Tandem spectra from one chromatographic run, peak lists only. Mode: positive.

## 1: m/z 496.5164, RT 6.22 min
72.049 / 39
236.133 / 173
406.400 / 113
408.413 / 999
409.417 / 327
410.419 / 33
425.441 / 54
477.473 / 33
479.489 / 375
480.362 / 34
480.493 / 146
494.497 / 62
496.516 / 350

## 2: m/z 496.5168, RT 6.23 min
72.050 / 44
236.133 / 223
337.268 / 34
406.397 / 105
407.401 / 37
408.415 / 999
409.418 / 394
410.419 / 37
425.441 / 51
477.476 / 43
479.490 / 379
480.364 / 35
480.494 / 143
494.501 / 48
496.516 / 317

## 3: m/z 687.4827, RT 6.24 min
123.091 / 30
184.052 / 49
317.202 / 59
335.208 / 121
336.212 / 47
373.228 / 67
391.240 / 94
685.464 / 999
687.481 / 942

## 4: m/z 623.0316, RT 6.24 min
289.936 / 42
309.940 / 43
331.944 / 77
351.950 / 65
353.944 / 56
393.963 / 180
413.973 / 100
415.969 / 136
455.984 / 154
475.989 / 178
476.996 / 47
477.985 / 342
478.980 / 51
540.003 / 913
541.004 / 72
558.015 / 302
623.032 / 999

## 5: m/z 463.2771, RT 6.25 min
355.215 / 311
356.218 / 101
357.224 / 13
463.277 / 999

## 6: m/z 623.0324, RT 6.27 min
289.932 / 68
329.946 / 45
331.940 / 67
351.950 / 47
353.946 / 50
373.959 / 48
393.963 / 139
395.958 / 45
413.967 / 135
415.967 / 124
455.984 / 180
457.980 / 76
475.990 / 152
477.984 / 296
540.005 / 818
541.014 / 62
558.013 / 234
623.031 / 999

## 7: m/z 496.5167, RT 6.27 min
72.051 / 31
236.134 / 183
337.265 / 49
406.395 / 72
408.414 / 999
409.419 / 328
410.419 / 39
425.440 / 56
477.474 / 45
479.490 / 402
480.493 / 149
481.496 / 30
494.495 / 42
496.516 / 331

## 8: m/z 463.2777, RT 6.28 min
131.022 / 17
177.034 / 12
355.216 / 330
356.217 / 107
463.277 / 999

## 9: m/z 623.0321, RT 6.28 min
287.933 / 46
289.932 / 56
331.944 / 117
333.938 / 48
351.952 / 70
373.958 / 45
393.963 / 154
413.970 / 100
415.967 / 98
455.985 / 159
457.978 / 50
475.990 / 164
477.984 / 334
540.005 / 848
541.006 / 84
558.016 / 265
623.031 / 999

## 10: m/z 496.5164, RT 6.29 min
236.133 / 171
237.139 / 36
337.261 / 37
406.405 / 72
407.401 / 38
408.413 / 999
409.416 / 386
410.423 / 59
477.472 / 43
479.488 / 405
480.493 / 137
481.496 / 33
494.495 / 45
496.515 / 336

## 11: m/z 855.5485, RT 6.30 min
184.054 / 307
283.006 / 139
406.331 / 26
436.352 / 25
511.280 / 50
512.292 / 36
516.323 / 53
575.498 / 119
679.510 / 60
683.404 / 26
697.537 / 26
737.452 / 37
769.626 / 30
784.611 / 35
852.595 / 90
853.489 / 32
853.609 / 118
855.549 / 999

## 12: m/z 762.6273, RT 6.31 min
184.054 / 33
236.134 / 125
480.365 / 44
482.379 / 54
498.376 / 187
499.379 / 55
500.391 / 333
501.394 / 103
502.403 / 36
575.502 / 56
576.506 / 25
671.523 / 41
672.527 / 162
673.532 / 59
685.558 / 31
759.596 / 119
760.604 / 57
762.627 / 999

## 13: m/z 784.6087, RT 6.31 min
184.054 / 647
185.057 / 37
415.278 / 35
417.292 / 30
697.539 / 999
698.544 / 496
699.549 / 162
700.556 / 36
710.570 / 143
711.575 / 67
782.578 / 43
784.609 / 762

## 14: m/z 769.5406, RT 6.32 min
184.054 / 999
236.132 / 174
315.219 / 285
317.234 / 465
479.273 / 292
480.277 / 313
481.291 / 493
482.292 / 398
502.403 / 208
503.407 / 241
750.598 / 197
751.584 / 185
765.641 / 445
766.553 / 285
766.645 / 948
767.446 / 176
767.529 / 243
769.535 / 262

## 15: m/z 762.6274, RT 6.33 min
144.079 / 21
184.054 / 27
236.134 / 126
480.363 / 50
482.380 / 45
483.381 / 15
498.376 / 165
499.379 / 52
500.391 / 317
501.395 / 97
502.401 / 31
575.502 / 91
576.506 / 38
672.526 / 42
673.534 / 16
759.592 / 30
760.609 / 33
762.626 / 999

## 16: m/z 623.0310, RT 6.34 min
290.912 / 39
291.927 / 37
331.945 / 57
351.951 / 80
373.956 / 38
393.962 / 145
413.969 / 92
415.967 / 135
455.980 / 140
457.979 / 48
475.989 / 111
477.987 / 355
540.004 / 849
541.004 / 98
558.015 / 247
623.030 / 999

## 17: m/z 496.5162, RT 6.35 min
112.086 / 51
236.133 / 199
355.216 / 638
356.220 / 126
373.225 / 37
406.395 / 105
407.395 / 42
408.413 / 999
409.417 / 329
410.428 / 47
425.443 / 73
479.488 / 417
480.361 / 39
480.491 / 154
481.494 / 45
493.379 / 37
494.500 / 45
496.514 / 377

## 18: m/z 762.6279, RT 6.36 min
144.080 / 18
184.054 / 26
236.134 / 122
480.365 / 47
482.381 / 46
483.384 / 15
498.375 / 175
499.379 / 54
500.392 / 325
501.395 / 101
502.402 / 34
575.502 / 87
576.504 / 33
672.529 / 37
673.533 / 15
759.599 / 34
760.607 / 33
762.627 / 999

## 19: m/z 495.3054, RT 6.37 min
72.049 / 20
184.054 / 11
236.133 / 38
355.215 / 272
356.219 / 70
373.230 / 11
406.399 / 37
408.414 / 283
409.416 / 77
410.418 / 9
425.444 / 16
463.276 / 15
477.474 / 9
479.489 / 124
480.359 / 10
480.496 / 34
495.304 / 999

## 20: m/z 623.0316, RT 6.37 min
289.931 / 50
291.925 / 39
331.944 / 80
351.952 / 47
393.963 / 169
413.969 / 75
415.963 / 134
455.983 / 155
457.981 / 40
475.988 / 152
477.984 / 316
540.003 / 887
541.006 / 89
558.014 / 301
623.032 / 999

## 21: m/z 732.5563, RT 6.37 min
184.054 / 999
185.058 / 69
236.135 / 196
456.361 / 100
474.375 / 722
475.377 / 118
480.364 / 90
498.377 / 259
499.380 / 57
575.505 / 41
732.556 / 68

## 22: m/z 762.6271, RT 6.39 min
144.079 / 24
184.054 / 32
236.134 / 129
480.364 / 50
481.368 / 18
482.380 / 54
498.376 / 190
499.379 / 54
500.392 / 345
501.395 / 110
502.404 / 35
575.503 / 97
576.505 / 40
672.526 / 43
673.533 / 16
759.596 / 30
760.609 / 35
762.627 / 999

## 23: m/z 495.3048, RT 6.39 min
72.050 / 57
236.135 / 55
337.262 / 27
355.216 / 349
356.218 / 74
406.399 / 42
407.403 / 17
408.414 / 489
409.419 / 121
425.441 / 31
477.479 / 17
479.490 / 201
480.493 / 52
495.304 / 999

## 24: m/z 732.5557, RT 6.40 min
144.079 / 34
184.054 / 999
185.057 / 63
236.134 / 198
456.364 / 100
474.375 / 617
475.378 / 129
480.367 / 85
491.369 / 111
492.374 / 35
498.376 / 242
499.379 / 65
613.483 / 41
732.556 / 78

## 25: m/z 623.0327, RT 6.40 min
289.934 / 49
331.945 / 60
351.951 / 44
393.964 / 215
413.969 / 88
415.968 / 108
455.981 / 129
457.982 / 39
475.989 / 185
477.987 / 293
478.980 / 45
540.005 / 826
541.008 / 86
558.014 / 256
623.033 / 999

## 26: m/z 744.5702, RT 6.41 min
130.062 / 137
184.054 / 425
222.118 / 98
265.235 / 92
461.202 / 86
484.359 / 147
486.376 / 210
491.367 / 108
561.480 / 72
601.519 / 215
602.520 / 87
603.534 / 404
604.534 / 152
613.483 / 99
671.523 / 143
741.446 / 176
742.446 / 74
744.577 / 999

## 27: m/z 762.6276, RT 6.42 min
144.079 / 20
184.054 / 49
236.134 / 131
237.137 / 16
480.365 / 44
481.366 / 17
482.381 / 51
498.376 / 198
499.379 / 57
500.392 / 342
501.394 / 105
502.403 / 35
575.502 / 79
576.505 / 44
672.528 / 38
759.598 / 23
760.609 / 31
762.627 / 999

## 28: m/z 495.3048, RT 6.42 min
236.135 / 38
355.215 / 579
356.220 / 146
357.226 / 20
406.400 / 26
408.413 / 286
409.419 / 75
425.441 / 30
479.489 / 113
480.490 / 42
495.304 / 999

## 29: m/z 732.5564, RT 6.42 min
155.085 / 34
184.054 / 999
185.058 / 64
236.134 / 167
263.223 / 32
456.364 / 75
474.376 / 516
475.378 / 99
480.365 / 59
491.369 / 269
492.372 / 108
498.376 / 190
499.380 / 37
613.484 / 51
732.558 / 66

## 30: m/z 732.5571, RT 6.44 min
109.075 / 35
144.079 / 33
155.085 / 43
184.054 / 999
185.057 / 63
236.134 / 193
277.203 / 34
337.264 / 39
456.362 / 90
474.376 / 608
475.379 / 101
480.365 / 64
491.369 / 236
492.374 / 80
498.376 / 214
499.380 / 65
613.485 / 48
732.560 / 65

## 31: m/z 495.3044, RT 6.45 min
72.049 / 67
236.135 / 203
337.262 / 56
355.215 / 107
356.220 / 37
357.229 / 36
406.400 / 88
407.402 / 33
408.414 / 999
409.418 / 264
425.438 / 46
477.473 / 37
479.489 / 373
480.366 / 36
480.495 / 130
495.304 / 227

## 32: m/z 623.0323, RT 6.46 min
269.929 / 42
291.926 / 47
331.945 / 101
351.948 / 43
353.947 / 44
373.955 / 50
393.962 / 179
413.971 / 103
415.967 / 123
455.983 / 154
457.978 / 64
475.989 / 173
477.987 / 333
478.980 / 39
540.004 / 909
541.009 / 74
558.017 / 208
623.032 / 999

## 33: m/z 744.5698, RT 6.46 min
130.063 / 194
184.054 / 356
265.239 / 155
461.201 / 96
484.358 / 164
486.375 / 277
491.372 / 94
600.502 / 133
601.516 / 187
602.520 / 97
603.535 / 832
604.536 / 371
613.482 / 84
671.524 / 213
672.529 / 93
741.440 / 187
742.448 / 93
744.577 / 999

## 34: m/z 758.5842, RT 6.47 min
144.079 / 49
184.054 / 999
185.057 / 65
236.134 / 283
480.366 / 104
482.382 / 123
498.377 / 431
499.380 / 97
500.392 / 761
501.396 / 171
575.502 / 286
576.507 / 131
599.504 / 53
671.524 / 340
672.528 / 164
673.531 / 47
684.557 / 55
758.590 / 221

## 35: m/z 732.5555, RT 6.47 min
109.074 / 42
144.079 / 43
184.054 / 999
185.057 / 43
236.134 / 199
277.203 / 32
456.364 / 88
474.375 / 636
475.379 / 141
480.365 / 67
491.370 / 204
492.372 / 74
498.378 / 270
499.379 / 53
575.501 / 45
613.481 / 43
732.552 / 71

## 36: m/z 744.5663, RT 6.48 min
109.074 / 76
130.062 / 111
184.054 / 442
339.279 / 76
484.360 / 145
486.374 / 245
491.374 / 99
600.505 / 107
601.521 / 210
602.523 / 76
603.533 / 999
604.538 / 524
605.540 / 129
613.482 / 110
671.530 / 132
672.528 / 97
741.444 / 221
742.452 / 124

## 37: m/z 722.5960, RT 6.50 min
84.051 / 120
102.028 / 62
130.062 / 333
176.108 / 30
222.118 / 252
414.350 / 49
438.354 / 30
460.358 / 560
461.362 / 137
462.365 / 32
484.360 / 294
485.364 / 93
575.502 / 36
578.521 / 66
621.482 / 34
676.588 / 68
677.593 / 39
722.595 / 999

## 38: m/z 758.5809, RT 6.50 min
184.054 / 999
185.057 / 65
236.134 / 111
480.365 / 52
482.381 / 63
498.376 / 218
499.381 / 38
500.391 / 366
501.396 / 76
575.502 / 162
576.506 / 59
599.501 / 36
671.524 / 172
672.528 / 82
673.531 / 33
758.586 / 159

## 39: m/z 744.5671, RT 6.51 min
130.062 / 109
167.048 / 150
184.054 / 291
265.240 / 156
339.281 / 79
484.357 / 148
486.375 / 158
491.371 / 96
566.513 / 91
601.515 / 196
603.534 / 999
604.538 / 509
605.538 / 99
613.482 / 96
671.527 / 135
741.449 / 167
742.455 / 77
744.578 / 951

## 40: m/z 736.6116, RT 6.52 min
144.080 / 18
184.054 / 93
185.057 / 15
236.134 / 138
237.138 / 21
456.364 / 58
457.368 / 19
467.369 / 17
474.375 / 436
475.379 / 123
476.383 / 17
480.365 / 50
481.367 / 13
498.377 / 148
499.379 / 53
500.385 / 17
736.611 / 999

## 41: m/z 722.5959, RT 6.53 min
84.051 / 89
102.028 / 46
130.062 / 285
186.094 / 29
222.117 / 198
414.352 / 56
438.353 / 29
460.359 / 471
461.362 / 130
484.361 / 242
485.363 / 82
575.503 / 28
578.521 / 57
599.503 / 29
621.488 / 34
676.587 / 70
677.592 / 38
722.595 / 999

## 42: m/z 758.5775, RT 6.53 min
184.054 / 999
185.057 / 61
236.134 / 46
498.376 / 85
500.392 / 156
575.502 / 63
671.524 / 67
672.528 / 32
758.579 / 106

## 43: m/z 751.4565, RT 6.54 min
84.052 / 66
130.062 / 219
184.054 / 96
222.119 / 115
484.361 / 137
486.375 / 294
487.380 / 71
488.392 / 77
513.357 / 53
617.449 / 49
635.465 / 128
653.477 / 999
654.480 / 506
655.487 / 160
733.442 / 49
748.611 / 625
749.613 / 344
751.455 / 382

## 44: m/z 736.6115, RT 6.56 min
144.080 / 16
184.054 / 68
185.056 / 13
236.134 / 107
237.138 / 14
456.364 / 57
457.366 / 14
467.370 / 21
474.375 / 363
475.379 / 110
476.380 / 18
480.366 / 41
481.367 / 14
498.376 / 134
499.378 / 48
500.389 / 16
575.498 / 12
736.612 / 999

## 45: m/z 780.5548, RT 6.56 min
146.959 / 273
184.054 / 999
185.057 / 38
207.980 / 48
575.504 / 128
576.505 / 52
597.484 / 301
598.487 / 105
599.498 / 45
697.540 / 459
698.543 / 168
710.572 / 67
721.480 / 235
722.481 / 104
777.644 / 41
780.555 / 293

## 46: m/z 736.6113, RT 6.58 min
144.079 / 15
184.054 / 65
236.134 / 119
237.139 / 15
456.363 / 49
457.367 / 15
474.375 / 383
475.377 / 109
476.383 / 20
480.365 / 41
498.375 / 133
499.380 / 44
500.389 / 19
736.611 / 999

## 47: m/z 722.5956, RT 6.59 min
84.051 / 95
102.028 / 48
130.062 / 271
176.107 / 24
186.093 / 35
222.118 / 192
414.351 / 53
438.352 / 28
460.359 / 443
461.362 / 135
484.360 / 249
485.363 / 75
575.506 / 32
578.520 / 67
621.483 / 27
676.589 / 74
677.592 / 40
722.595 / 999

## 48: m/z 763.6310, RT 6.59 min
184.054 / 628
185.057 / 167
186.058 / 67
236.134 / 223
480.365 / 94
481.368 / 32
482.380 / 105
483.384 / 30
498.375 / 374
499.379 / 101
500.391 / 642
501.395 / 183
502.402 / 63
575.502 / 110
576.506 / 49
760.600 / 108
761.609 / 38
763.630 / 999

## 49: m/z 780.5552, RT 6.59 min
86.067 / 32
146.959 / 267
184.054 / 999
185.058 / 35
207.981 / 40
575.503 / 104
576.504 / 49
597.485 / 236
598.488 / 97
697.540 / 287
698.543 / 109
710.571 / 43
721.479 / 197
722.483 / 86
780.554 / 261

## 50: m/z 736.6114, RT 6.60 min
144.079 / 21
162.091 / 13
184.054 / 59
236.134 / 147
237.139 / 18
456.363 / 69
457.367 / 16
474.375 / 435
475.378 / 121
476.381 / 22
480.365 / 39
481.371 / 15
498.375 / 157
499.379 / 45
500.390 / 17
736.611 / 999

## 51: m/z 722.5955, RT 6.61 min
84.051 / 85
102.028 / 53
130.062 / 268
176.108 / 24
186.094 / 26
222.117 / 196
414.353 / 47
438.350 / 27
460.359 / 477
461.362 / 137
484.359 / 250
485.363 / 80
575.503 / 27
578.521 / 78
621.485 / 32
676.587 / 71
677.589 / 32
722.594 / 999

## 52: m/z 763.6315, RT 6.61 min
144.079 / 32
184.054 / 625
185.057 / 171
186.059 / 79
236.134 / 207
480.364 / 83
482.380 / 96
498.376 / 314
499.379 / 102
500.392 / 644
501.394 / 181
502.403 / 51
575.503 / 104
576.506 / 53
673.533 / 37
760.597 / 115
761.608 / 48
763.632 / 999

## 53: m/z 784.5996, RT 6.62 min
146.959 / 47
184.054 / 999
185.057 / 53
598.490 / 42
697.539 / 238
698.544 / 107
699.548 / 41
710.572 / 34
722.482 / 31
781.558 / 46
784.604 / 208

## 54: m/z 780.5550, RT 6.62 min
146.959 / 173
184.054 / 999
185.057 / 42
575.502 / 62
576.508 / 31
597.485 / 148
598.487 / 53
697.539 / 245
698.543 / 82
710.572 / 37
721.479 / 122
722.482 / 60
780.555 / 168

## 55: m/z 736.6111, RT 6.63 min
144.079 / 21
184.054 / 48
236.134 / 148
237.138 / 20
456.364 / 66
457.367 / 20
474.375 / 412
475.379 / 115
476.382 / 24
480.365 / 46
481.370 / 13
498.376 / 158
499.380 / 41
500.388 / 23
733.550 / 17
736.611 / 999

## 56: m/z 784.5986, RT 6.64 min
146.959 / 36
184.054 / 999
185.057 / 63
697.540 / 205
698.544 / 104
699.550 / 33
781.558 / 34
784.603 / 194

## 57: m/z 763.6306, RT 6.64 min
144.079 / 32
184.054 / 620
185.057 / 166
186.059 / 70
236.134 / 211
480.365 / 101
482.380 / 103
498.375 / 384
499.380 / 100
500.391 / 668
501.395 / 186
502.402 / 59
575.502 / 94
576.506 / 44
673.535 / 69
760.602 / 128
761.612 / 59
763.631 / 999

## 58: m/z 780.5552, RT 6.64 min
146.959 / 131
184.054 / 999
185.058 / 30
575.502 / 47
597.484 / 96
598.490 / 44
697.539 / 186
698.542 / 56
710.570 / 31
721.478 / 95
722.484 / 38
780.555 / 123

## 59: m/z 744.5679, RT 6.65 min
130.061 / 113
184.055 / 123
222.117 / 72
265.240 / 133
339.280 / 64
484.357 / 156
486.374 / 197
600.507 / 57
601.518 / 152
602.521 / 56
603.534 / 999
604.536 / 536
605.538 / 97
659.525 / 83
671.523 / 164
672.527 / 96
741.447 / 115
744.578 / 934

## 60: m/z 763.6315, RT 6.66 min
144.079 / 34
184.054 / 638
185.058 / 172
186.059 / 72
236.134 / 219
480.364 / 91
482.382 / 89
498.376 / 372
499.379 / 106
500.391 / 645
501.393 / 168
502.402 / 64
575.504 / 114
576.505 / 56
673.533 / 43
760.600 / 108
761.609 / 57
763.630 / 999

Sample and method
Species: Cortinarius croceus
Acquired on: impact HD
Sample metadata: setting: wild collected, mushroom festival, rural; material: mushroom fruiting body tissue; extract: methanol
Study: Mount Pisgah Mushrooms 2019 Samples
Keywords: Mushrooms, Mount Pisgah
